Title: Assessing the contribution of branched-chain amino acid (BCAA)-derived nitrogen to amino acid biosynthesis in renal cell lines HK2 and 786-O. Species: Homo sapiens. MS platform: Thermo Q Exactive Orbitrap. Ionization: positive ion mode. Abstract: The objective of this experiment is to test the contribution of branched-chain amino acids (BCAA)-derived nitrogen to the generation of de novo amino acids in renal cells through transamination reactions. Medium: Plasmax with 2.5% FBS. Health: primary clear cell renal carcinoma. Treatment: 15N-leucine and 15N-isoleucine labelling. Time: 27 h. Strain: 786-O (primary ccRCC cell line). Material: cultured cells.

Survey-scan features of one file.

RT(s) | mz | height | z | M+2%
405 | 247.166 | 8.8e4 | - | -
405 | 304.299 | 8.8e4 | - | -
405 | 199.180 | 8.0e4 | - | -
406 | 111.117 | 8.5e5 | - | -
406 | 88.075 | 4.4e5 | - | -
406 | 540.445 | 1.4e5 | - | -
406 | 254.993 | 8.7e4 | - | -
407 | 449.046 | 9.3e4 | - | -
407 | 236.149 | 8.6e4 | - | -
407 | 136.105 | 8.2e4 | - | -
407 | 79.021 | 8.2e4 | - | -
407 | 220.177 | 7.9e4 | - | -
409 | 557.051 | 9.9e4 | - | -
409 | 584.471 | 9.5e4 | - | -
410 | 724.011 | 2.0e5 | - | -
410 | 708.070 | 1.6e5 | - | -
410 | 87.044 | 1.5e5 | - | -
410 | 200.007 | 1.4e5 | - | -
410 | 502.014 | 1.3e5 | - | -
410 | 336.310 | 9.6e4 | - | -
410 | 237.169 | 9.0e4 | - | -
410 | 112.120 | 8.7e4 | - | -
410 | 215.023 | 8.2e4 | - | -
411 | 136.075 | 1.0e6 | - | -
411 | 343.004 | 2.7e5 | - | -
411 | 502.049 | 1.3e5 | - | -
411 | 232.043 | 1.2e5 | - | -
411 | 138.066 | 1.2e5 | - | -
411 | 548.064 | 1.0e5 | - | -
411 | 333.188 | 9.4e4 | - | -
411 | 365.549 | 9.2e4 | - | -
411 | 398.005 | 9.2e4 | - | -
411 | 549.063 | 8.8e4 | - | -
411 | 391.960 | 8.7e4 | - | -
411 | 558.049 | 8.4e4 | - | -
411 | 234.040 | 8.2e4 | - | -
411 | 104.107 | 8.0e4 | - | -
411 | 610.053 | 8.0e4 | - | -
412 | 445.053 | 2.7e5 | - | -
412 | 164.136 | 1.7e5 | - | -
412 | 228.268 | 1.1e5 | - | -
412 | 473.552 | 1.0e5 | - | -
412 | 97.039 | 9.9e4 | - | -
412 | 155.106 | 9.0e4 | - | -
412 | 470.557 | 8.9e4 | - | -
414 | 654.070 | 1.1e5 | - | -
414 | 162.144 | 1.1e5 | - | -
414 | 611.183 | 1.1e5 | - | -
414 | 507.043 | 8.8e4 | - | -
415 | 553.057 | 8.7e5 | - | -
415 | 662.058 | 6.4e5 | - | -
415 | 716.022 | 5.8e5 | - | -
415 | 79.451 | 2.7e5 | - | -
415 | 552.558 | 1.6e5 | - | -
415 | 420.549 | 1.3e5 | - | -
415 | 556.440 | 1.0e5 | - | -
416 | 554.056 | 9.4e5 | - | -
416 | 660.061 | 9.0e5 | - | -
416 | 287.043 | 7.7e5 | - | -
416 | 551.059 | 6.1e5 | - | -
416 | 79.229 | 3.3e5 | - | -
416 | 79.227 | 2.8e5 | - | -
416 | 79.007 | 2.6e5 | - | -
416 | 452.043 | 2.4e5 | - | -
416 | 339.047 | 2.4e5 | - | -
416 | 79.449 | 2.3e5 | - | -
416 | 79.005 | 2.3e5 | - | -
416 | 498.055 | 1.8e5 | - | -
416 | 388.226 | 1.5e5 | - | -
416 | 78.785 | 1.5e5 | - | -
416 | 666.052 | 1.4e5 | - | -
416 | 392.050 | 1.3e5 | - | -
416 | 79.671 | 1.3e5 | - | -
416 | 396.008 | 1.3e5 | - | -
416 | 78.784 | 1.1e5 | - | -
416 | 391.041 | 8.4e4 | - | -
417 | 177.043 | 7.8e5 | - | -
417 | 389.055 | 6.3e5 | - | -
417 | 609.056 | 6.3e5 | - | -
417 | 395.046 | 5.8e5 | - | -
417 | 162.138 | 3.3e5 | - | -
417 | 181.037 | 2.9e5 | - | -
417 | 714.026 | 2.9e5 | - | -
417 | 418.552 | 1.7e5 | - | -
417 | 417.553 | 1.5e5 | - | -
417 | 471.555 | 1.4e5 | - | -
417 | 394.046 | 1.2e5 | - | -
417 | 191.127 | 1.2e5 | - | -
419 | 605.062 | 1.0e6 | 1 | -
419 | 442.058 | 1.0e6 | - | -
419 | 179.040 | 8.6e5 | - | -
419 | 283.049 | 6.8e5 | - | -
419 | 603.065 | 6.2e5 | 1 | -
419 | 720.016 | 6.0e5 | - | -
419 | 419.550 | 2.0e5 | - | -
419 | 601.067 | 1.9e5 | - | -
419 | 230.046 | 1.9e5 | - | -
419 | 79.673 | 1.5e5 | - | -
419 | 416.555 | 1.3e5 | - | -
420 | 552.059 | 1.1e6 | - | -
420 | 495.061 | 1.0e6 | - | -
420 | 658.064 | 8.6e5 | 1 | -
420 | 450.046 | 8.2e5 | - | -
420 | 718.019 | 7.2e5 | - | -
420 | 656.067 | 5.0e5 | - | -
420 | 505.046 | 4.5e5 | - | -
420 | 664.055 | 4.3e5 | - | -
420 | 162.053 | 4.1e5 | - | -
420 | 722.013 | 3.1e5 | - | -
420 | 611.052 | 2.7e5 | - | -
420 | 500.052 | 2.1e5 | - | -
420 | 472.554 | 1.8e5 | - | -
420 | 506.008 | 1.5e5 | - | -
421 | 550.062 | 5.7e5 | - | -
421 | 555.054 | 4.9e5 | - | -
421 | 556.053 | 4.1e5 | 1 | -
421 | 289.040 | 2.8e5 | - | -
421 | 344.041 | 2.8e5 | - | -
421 | 447.050 | 2.7e5 | - | -
421 | 345.001 | 2.3e5 | - | -
421 | 504.011 | 2.2e5 | - | -
421 | 397.043 | 2.2e5 | - | -
421 | 341.043 | 1.5e5 | - | -
421 | 443.056 | 1.4e5 | - | -
423 | 607.059 | 9.4e5 | 1 | -
423 | 302.070 | 1.6e5 | - | -
425 | 98.984 | 4.3e5 | - | -
425 | 163.092 | 1.4e5 | - | -
426 | 147.044 | 9.4e5 | - | -
426 | 156.984 | 3.0e5 | - | -
426 | 89.071 | 2.6e5 | - | -
428 | 119.049 | 1.0e6 | - | -
428 | 333.029 | 5.9e5 | - | -
428 | 261.089 | 4.3e5 | - | -
428 | 203.052 | 3.6e5 | - | -
428 | 118.065 | 2.9e5 | - | -
428 | 91.054 | 1.4e5 | - | -
428 | 138.066 | 1.2e5 | - | -
428 | 95.049 | 1.1e5 | - | -
428 | 101.115 | 1.1e5 | - | -
429 | 174.033 | 3.5e5 | - | -
429 | 194.117 | 3.3e5 | - | -
429 | 256.164 | 3.1e5 | - | -
430 | 223.107 | 3.9e5 | - | -
430 | 262.143 | 1.4e5 | - | -
430 | 121.064 | 1.2e5 | - | -
431 | 313.175 | 3.3e5 | - | -
433 | 111.117 | 9.7e5 | - | -
433 | 103.039 | 9.3e5 | - | -
433 | 327.157 | 1.4e5 | - | -
433 | 117.091 | 1.2e5 | - | -
433 | 91.988 | 1.2e5 | - | -
434 | 226.044 | 3.8e5 | - | -
434 | 172.096 | 3.8e5 | - | -
434 | 251.184 | 3.7e5 | - | -
435 | 100.075 | 5.2e5 | - | -
436 | 391.283 | 4.6e5 | - | -
436 | 139.017 | 4.1e5 | - | -
436 | 232.190 | 1.6e5 | - | -
438 | 98.984 | 6.1e5 | - | -
438 | 130.086 | 2.6e5 | - | -
438 | 198.185 | 2.5e5 | - | -
439 | 87.044 | 2.5e5 | - | -
440 | 162.171 | 6.9e5 | - | -
440 | 123.055 | 3.4e5 | - | -
440 | 151.096 | 3.0e5 | - | -
441 | 195.122 | 3.6e5 | - | -
441 | 166.097 | 2.8e5 | - | -
441 | 85.027 | 1.0e5 | - | -
444 | 139.017 | 4.4e5 | - | -
445 | 98.984 | 7.2e5 | - | -
445 | 149.023 | 6.0e5 | - | -
445 | 127.086 | 2.1e5 | - | -
446 | 239.148 | 1.8e5 | - | -
446 | 132.065 | 1.6e5 | - | -
448 | 164.136 | 2.0e5 | - | -
448 | 167.106 | 1.4e5 | - | -
449 | 160.133 | 2.7e5 | - | -
449 | 165.113 | 2.1e5 | - | -
449 | 350.325 | 2.0e5 | - | -
449 | 128.107 | 1.8e5 | - | -
449 | 118.071 | 1.6e5 | - | -
450 | 142.122 | 2.5e5 | - | -
450 | 570.456 | 2.0e5 | - | -
450 | 207.158 | 1.9e5 | - | -
450 | 483.407 | 1.2e5 | - | -
450 | 527.433 | 1.2e5 | - | -
451 | 316.284 | 2.3e5 | - | -
451 | 162.140 | 1.6e5 | - | -
451 | 221.138 | 1.4e5 | - | -
451 | 442.070 | 1.4e5 | - | -
451 | 366.132 | 1.1e5 | - | -
453 | 107.070 | 2.2e5 | - | -
453 | 270.957 | 1.9e5 | - | -
453 | 139.050 | 1.3e5 | - | -
453 | 172.133 | 1.2e5 | - | -
453 | 145.105 | 9.6e4 | - | -
454 | 162.093 | 8.2e5 | - | -
454 | 253.179 | 2.3e5 | - | -
454 | 336.310 | 1.3e5 | - | -
